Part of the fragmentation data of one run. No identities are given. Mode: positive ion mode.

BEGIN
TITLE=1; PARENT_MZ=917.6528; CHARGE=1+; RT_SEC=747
#	mz	rel. int.
1	60.894	1
2	70.923	1
3	127.129	1
4	163.839	1
5	227.070	1
6	231.288	1
7	246.224	1
8	279.946	1
9	360.408	1
10	522.049	1
11	717.467	1
12	718.461	1
13	818.474	1
14	917.648	100
END

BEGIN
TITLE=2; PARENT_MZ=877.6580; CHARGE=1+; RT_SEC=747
#	mz	rel. int.
1	66.903	2
2	76.942	2
3	104.130	2
4	134.176	2
5	145.016	2
6	162.030	2
7	228.177	2
8	249.154	2
9	292.256	2
10	417.341	2
11	500.346	2
12	610.866	2
13	636.817	2
14	877.655	100
END

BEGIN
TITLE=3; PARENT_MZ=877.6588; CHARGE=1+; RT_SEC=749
#	mz	rel. int.
1	64.989	2
2	103.142	2
3	162.982	2
4	275.810	2
5	308.988	2
6	483.810	2
7	488.264	2
8	495.107	2
9	503.956	2
10	522.031	2
11	594.767	2
12	868.175	2
13	871.181	2
14	877.654	100
END

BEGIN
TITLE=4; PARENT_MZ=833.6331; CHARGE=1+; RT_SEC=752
#	mz	rel. int.
1	832.610	5
2	833.628	100
3	833.763	4
4	833.825	4
END

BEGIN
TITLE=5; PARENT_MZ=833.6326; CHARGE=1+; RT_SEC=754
#	mz	rel. int.
1	129.139	2
2	152.022	3
3	161.029	2
4	170.946	3
5	233.955	3
6	262.085	2
7	284.932	2
8	355.822	2
9	480.537	2
10	511.579	2
11	569.731	2
12	798.909	2
13	831.605	38
14	833.628	100
END

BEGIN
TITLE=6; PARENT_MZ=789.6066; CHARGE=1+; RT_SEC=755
#	mz	rel. int.
1	55.891	1
2	60.952	1
3	66.061	1
4	83.012	1
5	128.842	1
6	143.944	1
7	161.103	1
8	255.968	1
9	307.285	1
10	474.810	1
11	477.225	1
12	723.801	1
13	755.625	1
14	789.601	100
END

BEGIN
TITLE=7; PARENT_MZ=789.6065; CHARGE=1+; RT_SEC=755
#	mz	rel. int.
1	73.924	1
2	131.018	1
3	156.941	1
4	158.832	1
5	163.837	1
6	184.019	1
7	189.122	1
8	283.685	1
9	285.914	1
10	332.016	1
11	426.157	2
12	534.553	1
13	638.268	1
14	789.603	100
END

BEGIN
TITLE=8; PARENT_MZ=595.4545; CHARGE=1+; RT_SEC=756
#	mz	rel. int.
1	395.275	4
2	396.279	2
3	595.452	100
END

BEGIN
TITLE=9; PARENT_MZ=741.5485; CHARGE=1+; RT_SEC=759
#	mz	rel. int.
1	740.533	23
2	741.545	100
END

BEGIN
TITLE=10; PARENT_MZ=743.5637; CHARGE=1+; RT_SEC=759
#	mz	rel. int.
1	741.545	51
2	743.559	100
END

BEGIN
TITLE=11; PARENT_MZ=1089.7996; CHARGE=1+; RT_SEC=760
#	mz	rel. int.
1	53.080	4
2	56.034	4
3	80.020	4
4	128.148	4
5	177.082	4
6	227.262	4
7	289.705	5
8	397.803	5
9	496.094	5
10	640.659	5
11	746.686	5
12	789.526	17
13	974.833	4
14	1089.785	100
END

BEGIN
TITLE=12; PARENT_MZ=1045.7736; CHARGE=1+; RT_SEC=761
#	mz	rel. int.
1	59.071	3
2	87.100	3
3	99.096	4
4	158.979	4
5	164.108	4
6	253.002	4
7	296.097	3
8	382.087	4
9	400.731	4
10	520.982	3
11	628.084	4
12	745.501	14
13	979.699	4
14	1045.765	100
END

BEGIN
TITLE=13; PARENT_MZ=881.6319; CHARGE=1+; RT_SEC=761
#	mz	rel. int.
1	60.927	2
2	84.113	1
3	91.087	2
4	91.930	2
5	112.147	1
6	186.134	2
7	193.066	2
8	229.856	2
9	310.961	2
10	360.088	2
11	439.055	2
12	550.499	2
13	686.533	2
14	881.628	100
END

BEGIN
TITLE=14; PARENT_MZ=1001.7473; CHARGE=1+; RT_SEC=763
#	mz	rel. int.
1	52.052	1
2	57.037	1
3	64.014	1
4	271.232	2
5	393.345	2
6	396.982	1
7	540.036	2
8	624.813	2
9	701.475	20
10	791.925	2
11	933.521	2
12	1001.740	100
END

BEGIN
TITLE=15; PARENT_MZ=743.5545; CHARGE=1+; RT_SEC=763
#	mz	rel. int.
1	514.337	1
2	515.344	1
3	542.374	2
4	543.373	1
5	743.553	100
END

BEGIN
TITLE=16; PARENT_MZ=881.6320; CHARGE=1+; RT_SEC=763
#	mz	rel. int.
1	55.938	1
2	97.055	1
3	127.126	1
4	160.962	1
5	170.094	1
6	216.875	1
7	243.744	1
8	266.992	1
9	705.641	1
10	753.118	1
11	881.628	100
END

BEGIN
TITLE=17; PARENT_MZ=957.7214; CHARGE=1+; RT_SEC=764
#	mz	rel. int.
1	98.874	1
2	122.917	1
3	157.890	1
4	159.041	1
5	160.157	1
6	246.298	1
7	465.181	1
8	476.254	1
9	505.873	1
10	536.024	1
11	541.249	2
12	657.452	17
13	746.072	1
14	957.714	100
END

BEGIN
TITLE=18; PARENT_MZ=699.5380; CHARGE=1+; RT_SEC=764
#	mz	rel. int.
1	57.070	1
2	59.049	1
3	71.085	1
4	85.101	1
5	89.059	1
6	117.090	1
7	133.085	1
8	227.200	2
9	697.519	2
10	699.535	100
END

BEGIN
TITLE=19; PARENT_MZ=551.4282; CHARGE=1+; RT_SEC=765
#	mz	rel. int.
1	351.249	3
2	352.253	1
3	551.426	100
END

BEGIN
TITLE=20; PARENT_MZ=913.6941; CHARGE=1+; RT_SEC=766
#	mz	rel. int.
1	63.021	1
2	64.077	1
3	82.039	1
4	84.061	1
5	84.118	1
6	89.895	1
7	387.792	1
8	390.846	1
9	555.372	1
10	613.425	29
11	614.422	4
12	694.314	1
13	869.700	1
14	913.684	100
END

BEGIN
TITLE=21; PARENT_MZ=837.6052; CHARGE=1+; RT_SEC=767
#	mz	rel. int.
1	53.054	1
2	66.004	1
3	89.093	1
4	105.071	1
5	201.823	1
6	286.723	1
7	364.880	1
8	389.218	1
9	430.234	1
10	601.144	1
11	623.598	2
12	799.816	2
13	837.602	100
END

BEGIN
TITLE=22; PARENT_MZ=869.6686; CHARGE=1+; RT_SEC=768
#	mz	rel. int.
1	367.101	3
2	375.206	3
3	569.399	100
4	570.399	7
5	643.292	3
6	846.123	3
END

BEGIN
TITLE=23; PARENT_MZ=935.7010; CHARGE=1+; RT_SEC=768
#	mz	rel. int.
1	58.060	2
2	59.032	3
3	119.883	3
4	128.982	2
5	149.993	2
6	152.019	2
7	153.927	2
8	279.033	2
9	465.863	2
10	499.435	2
11	503.361	3
12	837.474	3
13	934.097	4
14	935.694	100
END

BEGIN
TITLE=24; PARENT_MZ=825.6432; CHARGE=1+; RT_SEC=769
#	mz	rel. int.
1	525.374	54
2	526.377	14
3	825.632	100
END

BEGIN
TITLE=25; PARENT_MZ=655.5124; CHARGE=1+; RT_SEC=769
#	mz	rel. int.
1	655.509	100
END

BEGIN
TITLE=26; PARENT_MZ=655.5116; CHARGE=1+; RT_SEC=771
#	mz	rel. int.
1	227.200	1
2	653.495	10
3	655.509	100
END

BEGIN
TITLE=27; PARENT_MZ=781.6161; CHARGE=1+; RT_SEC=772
#	mz	rel. int.
1	481.348	100
2	482.351	16
3	485.307	14
END

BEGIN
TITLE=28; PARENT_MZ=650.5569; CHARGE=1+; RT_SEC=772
#	mz	rel. int.
1	227.200	100
2	256.235	4
3	323.254	88
4	324.258	86
5	349.271	24
6	350.273	21
END

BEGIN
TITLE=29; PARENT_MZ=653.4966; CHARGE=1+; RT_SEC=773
#	mz	rel. int.
1	653.494	100
END

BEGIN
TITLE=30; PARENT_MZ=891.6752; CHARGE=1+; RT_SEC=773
#	mz	rel. int.
1	85.910	1
2	108.882	1
3	170.107	1
4	177.835	1
5	188.996	1
6	198.870	1
7	346.168	1
8	527.320	1
9	607.357	1
10	637.111	1
11	662.921	1
12	728.906	1
13	845.585	1
14	891.669	100
END

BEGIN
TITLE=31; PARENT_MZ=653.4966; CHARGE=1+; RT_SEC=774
#	mz	rel. int.
1	425.285	1
2	453.316	1
3	653.494	100
END

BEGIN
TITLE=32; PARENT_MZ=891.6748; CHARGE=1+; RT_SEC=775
#	mz	rel. int.
1	62.011	1
2	73.032	2
3	80.098	1
4	83.889	1
5	91.085	1
6	358.415	1
7	382.689	1
8	891.670	100
END

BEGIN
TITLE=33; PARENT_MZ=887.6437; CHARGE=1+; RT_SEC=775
#	mz	rel. int.
1	251.016	1
2	287.197	1
3	289.861	1
4	357.389	1
5	391.944	1
6	401.375	1
7	410.886	1
8	583.845	1
9	635.901	1
10	659.433	1
11	687.460	1
12	726.833	1
13	797.337	1
14	887.639	100
END

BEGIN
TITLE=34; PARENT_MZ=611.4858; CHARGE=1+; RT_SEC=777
#	mz	rel. int.
1	611.484	100
END

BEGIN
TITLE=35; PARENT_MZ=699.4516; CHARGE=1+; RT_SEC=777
#	mz	rel. int.
1	55.914	1
2	58.930	1
3	59.001	1
4	77.089	1
5	84.871	1
6	98.992	1
7	121.047	1
8	148.980	1
9	173.896	1
10	247.963	1
11	303.977	1
12	581.342	1
13	629.454	1
14	699.441	100
END

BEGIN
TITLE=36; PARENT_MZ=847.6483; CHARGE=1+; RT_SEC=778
#	mz	rel. int.
1	847.645	100
2	847.788	3
3	847.846	3
END

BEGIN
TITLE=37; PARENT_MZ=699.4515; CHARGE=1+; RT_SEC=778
#	mz	rel. int.
1	52.079	1
2	57.908	1
3	73.006	1
4	74.018	1
5	100.113	1
6	148.036	1
7	160.180	1
8	177.139	1
9	438.722	1
10	453.400	1
11	475.980	1
12	675.975	1
13	692.519	1
14	699.442	100
END

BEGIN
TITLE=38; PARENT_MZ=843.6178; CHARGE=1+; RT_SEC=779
#	mz	rel. int.
1	62.009	1
2	81.049	1
3	149.051	1
4	170.038	1
5	204.866	1
6	233.109	1
7	257.046	1
8	288.119	1
9	324.894	1
10	444.473	1
11	473.084	1
12	615.401	2
13	643.431	2
14	843.612	100
END

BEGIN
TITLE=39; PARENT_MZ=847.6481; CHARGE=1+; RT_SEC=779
#	mz	rel. int.
1	847.645	100
2	847.782	4
3	847.847	4
END

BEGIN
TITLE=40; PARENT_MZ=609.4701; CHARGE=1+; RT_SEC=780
#	mz	rel. int.
1	609.468	100
END

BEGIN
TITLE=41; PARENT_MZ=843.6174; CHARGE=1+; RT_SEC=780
#	mz	rel. int.
1	98.121	1
2	105.978	1
3	137.837	1
4	141.135	1
5	153.928	1
6	234.892	1
7	347.107	1
8	363.867	1
9	499.329	1
10	616.403	1
11	643.431	2
12	689.455	1
13	769.049	1
14	843.612	100
END

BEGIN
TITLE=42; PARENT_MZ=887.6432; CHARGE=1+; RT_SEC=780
#	mz	rel. int.
1	56.937	1
2	66.956	1
3	66.959	1
4	76.056	1
5	108.144	1
6	178.872	1
7	200.892	1
8	308.797	2
9	359.952	1
10	372.346	1
11	409.046	1
12	432.149	1
13	486.404	1
14	887.639	100
END

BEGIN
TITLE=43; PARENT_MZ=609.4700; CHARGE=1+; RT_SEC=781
#	mz	rel. int.
1	609.468	100
END

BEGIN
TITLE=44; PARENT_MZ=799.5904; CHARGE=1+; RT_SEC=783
#	mz	rel. int.
1	148.907	13
2	173.803	14
3	194.228	12
4	220.859	13
5	294.735	13
6	360.034	12
7	408.723	13
8	458.495	12
9	572.380	33
10	600.410	40
11	601.411	29
12	710.689	14
13	742.568	15
14	799.588	100
END

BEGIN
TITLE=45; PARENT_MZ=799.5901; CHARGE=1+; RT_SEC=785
#	mz	rel. int.
1	571.379	2
2	572.381	1
3	599.410	2
4	600.414	1
5	799.586	100
END

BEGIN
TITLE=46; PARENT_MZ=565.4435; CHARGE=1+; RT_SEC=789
#	mz	rel. int.
1	565.441	100
END

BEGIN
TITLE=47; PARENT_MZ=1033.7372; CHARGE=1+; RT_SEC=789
#	mz	rel. int.
1	129.943	2
2	170.944	2
3	203.916	2
4	267.265	2
5	311.327	1
6	370.857	2
7	686.212	2
8	1033.731	100
END

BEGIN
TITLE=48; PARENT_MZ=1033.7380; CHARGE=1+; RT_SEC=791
#	mz	rel. int.
1	56.085	1
2	91.965	1
3	121.046	1
4	139.936	1
5	149.890	1
6	206.784	1
7	326.050	1
8	416.159	1
9	454.821	1
10	531.184	1
11	560.241	1
12	666.410	1
13	668.946	2
14	1033.731	100
END

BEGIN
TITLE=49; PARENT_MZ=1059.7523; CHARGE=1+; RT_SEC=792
#	mz	rel. int.
1	67.065	10
2	110.026	12
3	160.082	12
4	228.003	11
5	406.310	13
6	595.330	12
7	599.982	13
8	643.139	13
9	840.524	12
10	846.463	13
11	938.797	12
12	1025.745	50
13	1026.719	42
14	1059.748	100
END

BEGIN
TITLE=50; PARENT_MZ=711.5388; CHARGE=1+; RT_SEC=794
#	mz	rel. int.
1	483.327	2
2	484.331	1
3	511.358	1
4	711.535	100
END

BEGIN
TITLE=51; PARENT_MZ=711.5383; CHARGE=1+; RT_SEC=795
#	mz	rel. int.
1	511.357	1
2	711.536	100
END

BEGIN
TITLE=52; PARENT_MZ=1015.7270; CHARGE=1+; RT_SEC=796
#	mz	rel. int.
1	169.964	1
2	194.827	1
3	214.004	1
4	216.012	1
5	296.212	1
6	325.118	1
7	333.107	1
8	668.196	1
9	726.893	1
10	734.457	1
11	839.419	1
12	981.690	2
13	982.686	2
14	1015.722	100
END

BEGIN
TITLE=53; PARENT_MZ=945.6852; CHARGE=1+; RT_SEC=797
#	mz	rel. int.
1	54.936	2
2	63.028	3
3	112.108	3
4	129.996	3
5	203.179	3
6	213.794	3
7	256.164	3
8	286.848	3
9	384.937	3
10	394.861	3
11	913.718	3
12	945.681	100
END

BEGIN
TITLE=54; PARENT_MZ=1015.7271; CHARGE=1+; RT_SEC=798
#	mz	rel. int.
1	95.055	3
2	98.052	3
3	108.868	3
4	323.255	3
5	685.932	3
6	738.559	3
7	750.323	3
8	856.413	3
9	899.274	3
10	951.305	3
11	981.526	3
12	981.716	26
13	982.699	7
14	1015.720	100
END

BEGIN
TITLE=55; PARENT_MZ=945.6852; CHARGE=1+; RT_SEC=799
#	mz	rel. int.
1	53.042	1
2	214.792	1
3	296.018	1
4	388.719	1
5	434.760	1
6	466.438	1
7	541.456	1
8	594.489	1
9	672.843	1
10	708.739	1
11	742.530	1
12	866.885	2
13	903.652	1
14	945.681	100
END

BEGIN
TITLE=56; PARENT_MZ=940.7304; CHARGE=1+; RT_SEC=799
#	mz	rel. int.
1	227.200	87
2	283.262	100
END

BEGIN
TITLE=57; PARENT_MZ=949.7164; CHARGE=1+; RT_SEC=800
#	mz	rel. int.
1	64.000	1
2	64.085	2
3	77.001	2
4	118.150	2
5	152.022	2
6	225.084	2
7	438.353	2
8	448.202	2
9	492.547	2
10	516.504	2
11	570.806	1
12	833.395	2
13	905.895	2
14	949.710	100
END

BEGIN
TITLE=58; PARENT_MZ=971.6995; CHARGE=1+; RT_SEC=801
#	mz	rel. int.
1	52.930	1
2	72.061	1
3	127.121	1
4	260.770	1
5	272.320	1
6	402.893	1
7	496.091	1
8	503.165	1
9	534.173	1
10	905.381	1
11	914.599	1
12	937.670	2
13	939.673	1
14	971.696	100
END

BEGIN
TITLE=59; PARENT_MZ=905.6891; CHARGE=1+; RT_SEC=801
#	mz	rel. int.
1	57.028	2
2	141.004	2
3	171.918	2
4	171.970	2
5	385.102	2
6	408.257	2
7	426.126	2
8	454.017	3
9	555.599	3
10	586.301	2
11	755.512	2
12	903.002	2
13	905.685	100
END

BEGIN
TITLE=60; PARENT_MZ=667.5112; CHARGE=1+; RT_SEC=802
#	mz	rel. int.
1	52.052	13
2	95.910	11
3	103.965	11
4	116.040	11
5	188.996	11
6	191.985	14
7	210.193	11
8	224.151	11
9	270.196	11
10	334.008	13
11	519.822	11
12	589.419	12
13	615.060	13
14	667.506	100
END

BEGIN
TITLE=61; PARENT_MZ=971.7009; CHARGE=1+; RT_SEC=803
#	mz	rel. int.
1	71.910	3
2	150.169	3
3	207.093	3
4	217.228	3
5	219.160	3
6	239.228	3
7	307.227	3
8	337.373	3
9	379.057	3
10	444.851	3
11	447.853	3
12	492.032	3
13	494.504	3
14	971.696	100
END

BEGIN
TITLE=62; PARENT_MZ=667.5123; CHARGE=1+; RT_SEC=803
#	mz	rel. int.
1	667.508	100
END

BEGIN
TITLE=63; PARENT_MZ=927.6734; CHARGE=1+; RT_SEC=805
#	mz	rel. int.
1	65.024	1
2	112.964	1
3	118.160	1
4	158.042	2
5	197.146	1
6	263.075	1
7	390.975	1
8	416.736	1
9	439.699	1
10	513.493	1
11	516.713	1
12	570.286	1
13	742.763	1
14	927.670	100
END

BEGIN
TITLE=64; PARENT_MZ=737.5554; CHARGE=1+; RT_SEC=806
#	mz	rel. int.
1	50.916	1
2	78.111	1
3	117.905	1
4	153.848	1
5	255.863	1
6	281.806	1
7	737.552	100
END

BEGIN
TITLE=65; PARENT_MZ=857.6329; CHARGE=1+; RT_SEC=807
#	mz	rel. int.
1	857.629	100
2	857.835	3
END

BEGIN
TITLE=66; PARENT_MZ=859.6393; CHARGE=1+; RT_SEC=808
#	mz	rel. int.
1	857.629	100
2	857.770	4
3	857.835	4
4	859.635	71
END

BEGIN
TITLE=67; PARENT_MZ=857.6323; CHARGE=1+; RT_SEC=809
#	mz	rel. int.
1	857.629	100
2	857.774	3
3	857.835	3
END

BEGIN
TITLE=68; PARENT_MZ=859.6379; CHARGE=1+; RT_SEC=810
#	mz	rel. int.
1	857.628	100
2	859.634	69
END

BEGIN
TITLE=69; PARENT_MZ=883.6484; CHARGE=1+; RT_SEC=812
#	mz	rel. int.
1	883.645	100
2	883.794	4
3	883.858	3
END

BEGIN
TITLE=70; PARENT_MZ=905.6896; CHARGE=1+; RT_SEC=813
#	mz	rel. int.
1	62.897	4
2	76.960	4
3	102.942	4
4	125.849	4
5	164.880	4
6	200.235	4
7	210.228	4
8	232.028	4
9	290.087	4
10	649.745	4
11	653.519	4
12	716.272	4
13	763.756	4
14	905.685	100
END

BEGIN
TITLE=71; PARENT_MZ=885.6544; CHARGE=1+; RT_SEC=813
#	mz	rel. int.
1	883.644	100
2	885.650	93
END

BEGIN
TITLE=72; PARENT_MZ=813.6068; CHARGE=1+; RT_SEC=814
#	mz	rel. int.
1	813.603	100
2	813.793	3
END

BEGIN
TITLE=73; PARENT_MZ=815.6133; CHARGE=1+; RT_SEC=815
#	mz	rel. int.
1	813.603	100
2	815.609	75
END

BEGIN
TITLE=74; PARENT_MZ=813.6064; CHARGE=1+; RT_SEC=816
#	mz	rel. int.
1	813.603	100
END

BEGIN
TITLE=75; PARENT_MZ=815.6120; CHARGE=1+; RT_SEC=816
#	mz	rel. int.
1	813.602	100
2	815.608	75
END

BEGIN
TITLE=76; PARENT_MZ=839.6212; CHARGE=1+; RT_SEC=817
#	mz	rel. int.
1	55.994	1
2	70.021	1
3	80.986	1
4	216.086	1
5	250.217	1
6	656.385	1
7	769.125	1
8	839.618	100
END

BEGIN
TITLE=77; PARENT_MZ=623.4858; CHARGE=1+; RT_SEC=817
#	mz	rel. int.
1	395.275	3
2	396.279	1
3	423.307	2
4	424.310	1
5	623.483	100
END

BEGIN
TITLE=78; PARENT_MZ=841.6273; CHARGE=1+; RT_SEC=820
#	mz	rel. int.
1	839.618	100
2	839.817	3
3	841.624	84
END

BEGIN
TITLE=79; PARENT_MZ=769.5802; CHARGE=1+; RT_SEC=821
#	mz	rel. int.
1	769.577	100
2	769.702	3
3	769.751	3
END

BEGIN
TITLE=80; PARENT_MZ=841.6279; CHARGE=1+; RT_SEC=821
#	mz	rel. int.
1	839.618	50
2	841.625	100
END

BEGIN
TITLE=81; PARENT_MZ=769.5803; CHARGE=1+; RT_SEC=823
#	mz	rel. int.
1	769.578	100
2	769.702	3
3	769.752	3
END

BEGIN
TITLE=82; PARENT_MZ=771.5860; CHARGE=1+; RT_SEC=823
#	mz	rel. int.
1	769.576	92
2	771.583	100
END

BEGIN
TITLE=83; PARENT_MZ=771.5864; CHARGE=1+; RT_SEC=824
#	mz	rel. int.
1	769.578	92
2	771.584	100
END

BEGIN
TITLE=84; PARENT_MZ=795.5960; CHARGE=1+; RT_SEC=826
#	mz	rel. int.
1	795.592	100
END

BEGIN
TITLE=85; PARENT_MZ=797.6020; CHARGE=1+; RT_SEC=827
#	mz	rel. int.
1	795.592	100
2	797.598	98
END

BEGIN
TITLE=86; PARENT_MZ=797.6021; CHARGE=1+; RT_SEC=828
#	mz	rel. int.
1	795.593	99
2	797.599	100
END

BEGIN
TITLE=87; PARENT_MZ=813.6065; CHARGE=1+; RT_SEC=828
#	mz	rel. int.
1	65.013	1
2	113.092	1
3	134.005	1
4	170.842	1
5	213.770	1
6	527.437	1
7	557.364	1
8	558.362	1
9	585.393	1
10	613.420	1
11	614.430	1
12	653.463	1
13	805.403	1
14	813.603	100
END

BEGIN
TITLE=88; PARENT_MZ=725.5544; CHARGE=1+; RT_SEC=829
#	mz	rel. int.
1	725.550	100
END

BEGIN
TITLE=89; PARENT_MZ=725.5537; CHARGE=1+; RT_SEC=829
#	mz	rel. int.
1	725.551	100
END

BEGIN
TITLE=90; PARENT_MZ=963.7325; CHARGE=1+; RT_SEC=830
#	mz	rel. int.
1	963.726	100
2	963.892	5
3	963.971	4
END

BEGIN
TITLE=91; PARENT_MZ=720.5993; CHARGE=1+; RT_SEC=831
#	mz	rel. int.
1	185.030	4
2	227.200	96
3	283.262	100
END

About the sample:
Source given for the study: environmental samples
MS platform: LTQ Orbitrap Elite
Run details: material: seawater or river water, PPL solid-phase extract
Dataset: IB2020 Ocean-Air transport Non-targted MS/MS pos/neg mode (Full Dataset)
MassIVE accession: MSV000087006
